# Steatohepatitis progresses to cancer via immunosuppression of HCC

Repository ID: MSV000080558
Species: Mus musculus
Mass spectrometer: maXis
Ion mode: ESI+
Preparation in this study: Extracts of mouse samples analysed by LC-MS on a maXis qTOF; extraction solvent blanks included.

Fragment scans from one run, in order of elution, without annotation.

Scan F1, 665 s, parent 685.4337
99.069 12
140.063 17
144.082 12
228.117 12
233.796 14
248.232 12
299.258 18
305.105 13
306.020 11
327.221 12
339.282 12
352.222 12
440.219 29
496.262 12
499.452 12
626.753 14
641.199 13
665.478 34
667.242 12
682.550 46
683.558 45
685.435 999

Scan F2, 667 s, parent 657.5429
81.073 56
97.100 30
149.138 41
157.861 36
175.142 30
196.171 30
234.766 35
245.147 30
247.156 30
251.048 34
257.040 30
268.253 43
299.257 92
439.210 33
483.183 35
503.476 32
521.490 37
619.725 30
654.436 75
654.502 55
655.530 944
657.543 999

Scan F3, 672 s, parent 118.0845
76.932 21
118.085 999

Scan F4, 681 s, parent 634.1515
207.038 95
208.028 58
224.060 124
225.060 86
283.047 83
308.262 56
309.222 56
355.078 101
356.071 68
357.068 109
358.073 85
359.040 68
360.019 95
371.081 74
372.100 74
373.098 116
374.100 133
447.109 60
448.110 61
631.435 60
631.517 116
634.147 999

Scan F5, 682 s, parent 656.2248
140.071 247
144.064 623
223.064 279
226.036 268
249.109 322
249.217 258
261.188 258
293.257 312
310.288 301
379.245 301
403.362 387
495.212 290
528.602 494
532.194 290
605.260 322
614.068 268
618.538 268
643.584 268
653.443 333
653.525 999
654.482 376
656.231 258

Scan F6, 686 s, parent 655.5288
115.070 25
133.104 34
144.076 27
183.080 28
184.066 29
309.283 44
347.258 24
356.106 32
405.366 27
414.158 35
467.365 26
499.335 32
534.657 25
571.622 25
612.792 30
617.549 60
618.540 30
648.728 28
653.369 37
653.461 100
653.661 25
655.529 999

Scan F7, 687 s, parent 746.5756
83.059 25
108.086 29
125.000 22
137.135 28
157.118 27
184.072 999
185.075 94
239.890 26
265.252 23
308.287 45
339.280 24
481.863 23
605.495 42
605.551 368
605.613 25
606.556 134
607.559 31
608.565 25
743.607 29
744.540 35
744.579 32
746.581 285

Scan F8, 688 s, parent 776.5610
117.070 35
146.981 40
184.072 584
294.315 71
307.298 65
308.301 35
354.280 30
385.273 743
386.277 207
389.303 76
392.292 291
393.297 69
508.283 56
597.484 62
635.546 236
636.541 89
637.546 53
721.478 64
772.627 77
773.625 111
774.600 129
776.561 999

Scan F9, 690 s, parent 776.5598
79.054 42
119.085 46
121.100 57
145.102 70
146.980 74
184.072 803
185.075 48
294.313 153
295.316 39
307.300 98
385.274 999
386.275 262
387.285 49
392.292 379
466.333 43
508.281 46
635.542 156
636.545 58
772.627 55
773.627 66
774.606 101
776.562 791

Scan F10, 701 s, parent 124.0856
107.058 25
124.085 999

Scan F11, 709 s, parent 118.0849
76.932 140
101.059 83
112.950 55
118.084 999

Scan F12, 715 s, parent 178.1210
91.050 97
119.053 312
133.972 88
135.923 158
137.080 132
150.112 88
154.980 48
155.933 79
161.071 88
178.119 999

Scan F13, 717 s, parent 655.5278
87.047 15
138.057 17
177.125 14
203.127 14
218.195 16
284.303 18
346.240 39
347.247 26
348.259 16
471.303 16
515.346 16
541.583 14
551.333 19
572.519 21
617.544 53
618.532 18
621.566 16
634.223 14
641.448 16
652.603 19
653.518 27
655.526 999

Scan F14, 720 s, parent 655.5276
101.096 16
107.081 17
129.090 22
133.096 37
135.078 16
151.150 16
195.063 26
287.236 19
289.177 24
306.253 17
346.242 31
347.236 17
411.255 16
571.508 17
617.552 34
618.572 16
651.178 17
652.469 21
653.446 16
653.511 92
653.566 22
655.526 999

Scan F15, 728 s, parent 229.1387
119.972 104
129.969 134
139.973 129
145.065 74
149.080 109
163.963 173
166.986 104
184.885 124
186.983 94
189.059 173
229.138 999

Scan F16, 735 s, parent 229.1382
115.963 112
120.078 95
145.954 87
149.070 265
181.972 95
186.983 87
191.177 141
210.876 50
229.138 999

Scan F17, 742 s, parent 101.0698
100.076 135
100.109 57
100.512 124
100.774 41
101.070 999

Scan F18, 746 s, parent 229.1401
116.070 93
119.975 101
129.972 85
142.993 89
145.957 105
147.103 178
163.964 77
190.094 109
211.096 73
229.140 999

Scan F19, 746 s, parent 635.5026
177.162 42
205.174 42
206.170 42
233.158 43
307.262 49
323.268 43
328.234 77
330.191 40
330.253 69
331.252 49
419.386 42
424.188 44
525.468 61
572.530 48
574.521 47
574.569 47
617.551 72
621.619 43
632.510 49
633.465 59
633.547 95
635.503 999

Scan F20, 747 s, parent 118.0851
117.138 124
118.085 999

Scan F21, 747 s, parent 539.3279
219.208 37
241.222 33
256.264 45
264.268 77
265.277 31
282.273 56
289.259 36
299.301 34
308.305 49
367.357 35
441.222 105
471.384 32
497.279 411
498.276 153
499.283 108
500.280 46
505.397 47
520.505 37
522.493 100
537.340 106
537.541 73
539.322 999

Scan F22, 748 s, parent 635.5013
192.143 39
243.222 55
296.268 49
309.280 51
325.268 51
328.240 88
331.258 39
419.387 64
525.464 58
544.480 66
572.536 59
588.491 47
614.833 40
617.537 100
618.548 44
620.569 40
632.452 52
632.526 126
633.376 42
633.461 84
633.539 64
635.498 999

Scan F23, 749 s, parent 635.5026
139.109 34
263.139 36
309.280 36
328.235 99
330.253 67
479.445 37
572.529 77
573.526 51
615.525 53
615.561 61
617.524 35
617.553 47
618.548 55
632.425 47
632.463 40
632.514 134
633.151 52
633.419 45
633.462 40
633.500 56
633.548 189
635.500 999

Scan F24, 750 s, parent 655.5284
134.027 11
135.117 9
195.140 9
289.172 16
307.262 15
309.272 27
346.250 10
351.274 8
357.277 10
445.406 9
469.570 10
571.511 9
572.529 8
612.069 8
614.545 15
617.540 18
618.547 11
619.567 17
652.484 12
653.476 15
653.511 35
655.526 999

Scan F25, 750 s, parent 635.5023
217.144 32
282.274 36
309.281 74
321.291 34
328.191 42
328.237 97
329.243 66
330.254 42
331.261 43
571.500 32
573.519 43
587.532 38
589.525 30
591.476 35
615.541 47
616.799 31
618.559 31
632.071 32
632.527 71
633.143 35
633.532 67
635.504 999

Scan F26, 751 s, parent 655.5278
132.100 8
134.026 19
136.042 11
174.049 8
203.140 11
266.306 8
289.177 9
307.262 8
346.247 26
433.408 9
571.511 12
614.570 8
617.546 11
618.555 21
635.560 13
637.529 8
652.477 9
652.536 12
652.594 8
653.376 10
653.510 47
655.528 999

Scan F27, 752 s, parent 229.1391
129.969 72
146.956 93
149.068 110
163.965 97
165.958 119
172.085 63
173.098 55
181.975 72
187.973 127
198.017 106
213.110 72
229.138 999

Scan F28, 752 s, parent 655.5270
123.116 17
134.025 13
170.998 13
174.058 11
195.124 13
252.167 10
261.220 10
263.235 15
309.272 14
346.252 14
348.256 15
465.394 10
505.475 10
571.507 12
617.544 33
618.561 12
635.558 12
639.549 9
641.531 9
652.492 12
653.516 50
655.527 999

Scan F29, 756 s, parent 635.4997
233.152 54
238.890 43
261.189 44
325.267 43
328.231 151
330.253 59
367.692 52
541.108 44
543.471 47
573.520 49
574.533 60
615.515 47
615.558 45
616.542 82
617.569 54
618.564 60
632.460 70
632.533 84
633.144 56
633.487 63
633.542 136
635.499 999

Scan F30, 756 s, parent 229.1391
121.962 78
121.981 128
148.089 139
160.126 103
163.962 125
174.115 111
186.976 71
229.139 999

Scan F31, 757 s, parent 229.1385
124.083 82
164.955 76
181.968 38
182.973 76
229.140 999

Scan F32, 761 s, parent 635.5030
174.073 55
235.242 91
239.166 72
264.259 85
328.237 132
329.257 60
330.256 69
332.248 85
493.737 65
543.480 60
549.373 65
567.494 57
571.524 59
572.521 62
587.497 78
591.487 57
632.392 59
632.442 82
632.524 114
633.479 160
633.524 170
635.498 999

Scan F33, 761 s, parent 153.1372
111.055 55
153.137 999

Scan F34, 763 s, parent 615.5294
137.101 29
159.115 35
203.176 38
217.156 27
223.073 44
223.126 74
258.196 27
284.257 32
320.267 43
366.823 32
387.322 28
389.354 27
451.381 26
473.397 51
595.585 55
611.587 26
612.502 30
612.601 40
613.444 52
613.521 346
613.605 29
615.531 999

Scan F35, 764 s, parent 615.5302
121.070 22
158.989 21
168.090 21
223.132 57
224.127 25
227.143 21
229.030 22
252.269 20
264.279 20
334.243 30
366.277 26
401.350 22
456.369 23
473.401 56
567.463 22
571.525 33
573.520 22
612.434 22
612.508 32
612.600 56
613.519 461
615.531 999

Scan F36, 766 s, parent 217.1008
134.927 44
149.087 108
174.955 71
217.102 999

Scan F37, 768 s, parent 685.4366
155.007 17
288.279 19
307.193 19
309.257 17
325.308 32
335.864 21
378.279 20
379.434 17
402.090 19
496.268 20
523.463 24
615.509 22
619.552 17
620.563 26
647.462 19
666.468 22
681.546 92
682.555 145
683.393 29
683.558 174
683.626 24
685.438 999

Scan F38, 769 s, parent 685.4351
101.069 38
186.072 14
242.140 16
245.149 14
299.256 12
499.449 18
552.325 14
573.517 19
615.474 13
619.572 28
620.572 14
621.566 18
664.459 24
665.460 17
681.533 25
682.480 15
682.541 114
682.651 13
683.498 47
683.559 180
683.642 20
685.435 999

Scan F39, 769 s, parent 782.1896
124.085 84
157.098 51
166.057 54
184.072 999
185.075 95
225.036 88
244.166 50
264.268 239
265.274 72
282.277 51
301.060 67
361.272 69
362.280 51
604.609 59
637.541 48
639.575 63
766.645 116
767.664 56
778.575 94
779.496 60
779.583 45
780.552 227

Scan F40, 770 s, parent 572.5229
121.099 51
250.248 54
253.273 65
264.267 137
265.253 153
266.245 85
270.275 85
282.277 528
283.278 112
300.287 310
301.289 55
318.304 56
334.241 63
352.259 67
551.550 55
554.515 529
555.514 293
569.415 51
569.494 150
569.567 108
570.500 111
572.527 999

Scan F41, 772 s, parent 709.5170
184.071 123
251.043 66
307.100 63
327.078 132
383.143 182
384.149 62
439.201 422
495.266 564
496.270 243
551.326 533
552.333 257
565.516 124
566.531 70
607.392 667
608.393 246
663.456 999
664.455 259
665.464 90
706.487 109
706.543 114
707.576 120
709.519 457

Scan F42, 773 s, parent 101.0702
100.057 55
101.069 999

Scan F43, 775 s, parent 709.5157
175.131 52
184.072 245
185.072 67
224.166 49
327.075 57
383.142 150
439.204 388
440.199 75
495.266 707
496.265 150
551.326 385
552.332 166
566.516 60
607.391 661
608.390 248
663.452 999
664.458 401
665.458 143
706.541 59
706.578 91
706.812 52
709.512 477

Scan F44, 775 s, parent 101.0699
100.513 62
101.070 999

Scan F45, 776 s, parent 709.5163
184.072 306
185.075 133
186.122 70
327.074 87
361.267 86
383.139 229
439.204 600
440.207 109
495.266 706
496.265 152
551.330 619
552.334 123
565.520 113
607.388 754
608.395 143
609.396 186
663.452 999
664.459 503
665.464 106
706.524 144
707.557 144
709.516 833

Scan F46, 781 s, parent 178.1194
119.043 70
125.066 45
178.122 999

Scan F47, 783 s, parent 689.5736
116.952 34
124.043 21
184.077 31
223.133 25
229.183 21
305.264 23
340.286 21
441.426 30
489.437 22
547.430 45
607.325 21
642.576 41
645.432 33
648.453 23
656.194 23
686.093 25
686.452 79
686.533 124
687.395 30
687.453 74
687.550 135
689.568 999

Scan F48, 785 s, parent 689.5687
177.110 36
223.125 41
224.135 37
269.225 33
284.303 40
380.242 36
489.428 77
547.435 54
549.507 38
550.488 57
585.489 32
629.409 33
642.610 60
648.457 46
672.514 34
686.419 68
686.458 99
686.529 123
686.585 104
687.434 65
687.548 245
689.571 999

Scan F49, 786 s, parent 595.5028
81.068 25
109.079 29
137.053 25
142.934 118
154.091 26
159.111 23
178.164 29
201.149 24
266.174 25
266.285 34
277.178 26
295.246 25
314.288 49
511.276 32
512.292 38
528.506 30
546.493 51
547.520 41
574.532 66
592.579 34
593.492 281
595.501 999

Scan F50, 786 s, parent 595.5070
81.070 55
121.099 38
142.934 99
208.187 29
224.164 29
238.248 48
261.063 39
293.889 30
304.271 35
383.302 32
417.375 35
426.208 32
511.271 60
512.280 65
529.483 32
548.499 32
549.497 36
574.524 100
575.542 80
592.563 39
593.486 434
595.504 999

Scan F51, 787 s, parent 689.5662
152.126 30
184.077 30
205.105 23
312.275 66
346.236 39
435.069 26
549.493 42
624.625 49
625.524 26
642.576 55
643.587 33
645.441 31
671.498 26
686.430 118
686.481 66
686.529 64
686.565 96
686.740 28
687.483 69
687.527 105
687.580 105
689.567 999

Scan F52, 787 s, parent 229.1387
119.974 240
120.976 84
121.069 65
142.073 121
163.961 233
172.076 56
186.979 174
191.080 62
211.119 100
229.135 999

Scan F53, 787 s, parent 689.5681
117.089 27
176.786 31
201.144 30
225.219 25
234.158 31
246.148 32
250.074 26
278.122 24
367.388 25
408.255 29
546.411 28
548.442 26
549.484 39
643.578 30
651.442 27
686.441 121
686.532 76
686.589 81
687.460 66
687.489 68
687.542 201
689.567 999

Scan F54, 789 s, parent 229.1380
131.967 77
142.990 69
145.952 42
174.103 69
181.977 77
202.109 143
229.140 999

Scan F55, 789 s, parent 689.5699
149.128 25
175.137 22
184.072 72
186.073 21
225.220 28
307.260 35
348.284 39
349.306 21
465.207 21
499.429 21
549.497 38
578.577 27
591.507 22
591.543 21
601.367 24
685.533 38
686.446 92
686.522 32
686.586 34
687.486 51
687.558 133
689.570 999

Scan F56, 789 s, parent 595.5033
145.098 45
149.089 35
156.137 35
165.129 46
183.136 36
207.212 39
237.214 36
249.065 32
260.238 35
289.134 36
297.339 38
310.306 58
425.352 54
528.484 70
533.457 34
545.513 38
574.535 126
575.526 50
580.557 43
593.484 327
593.581 46
595.505 999

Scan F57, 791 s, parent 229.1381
119.971 127
141.975 75
145.951 67
148.081 91
174.100 79
185.090 52
204.974 91
227.222 59
227.270 63
229.137 999

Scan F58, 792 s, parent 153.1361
126.066 99
153.136 999

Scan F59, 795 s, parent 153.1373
143.026 57
153.137 999

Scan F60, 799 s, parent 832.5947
125.004 36
146.977 118
184.071 295
185.078 70
206.197 39
351.227 38
438.804 49
447.293 73
479.379 35
489.239 57
630.385 43
649.470 38
649.518 205
650.518 82
651.539 62
727.485 36
773.495 117
774.530 45
784.198 48
830.588 40
830.619 42
832.583 999

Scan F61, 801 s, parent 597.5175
95.084 56
120.093 44
136.130 80
142.936 53
169.149 39
199.040 36
202.158 48
211.981 36
214.120 67
312.309 41
356.217 84
505.335 47
553.312 47
576.576 38
578.602 45
594.437 56
594.492 91
594.591 73
595.379 72
595.470 89
595.508 124
597.522 999

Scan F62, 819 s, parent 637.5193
123.115 24
266.247 19
273.185 18
278.232 33
279.228 21
293.018 21
330.182 21
330.253 197
331.259 47
370.321 24
380.301 18
457.405 20
571.495 35
593.039 24
618.560 30
619.445 18
622.550 23
634.502 38
635.396 31
635.419 48
635.479 46
637.517 999

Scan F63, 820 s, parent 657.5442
81.072 46
125.103 47
195.117 55
223.128 44
252.271 67
264.170 37
264.268 43
265.251 55
282.279 106
300.280 42
309.131 47
320.664 43
346.246 52
349.269 64
356.342 50
622.606 46
638.607 145
639.618 88
654.512 134
654.625 52
655.525 708
657.543 999
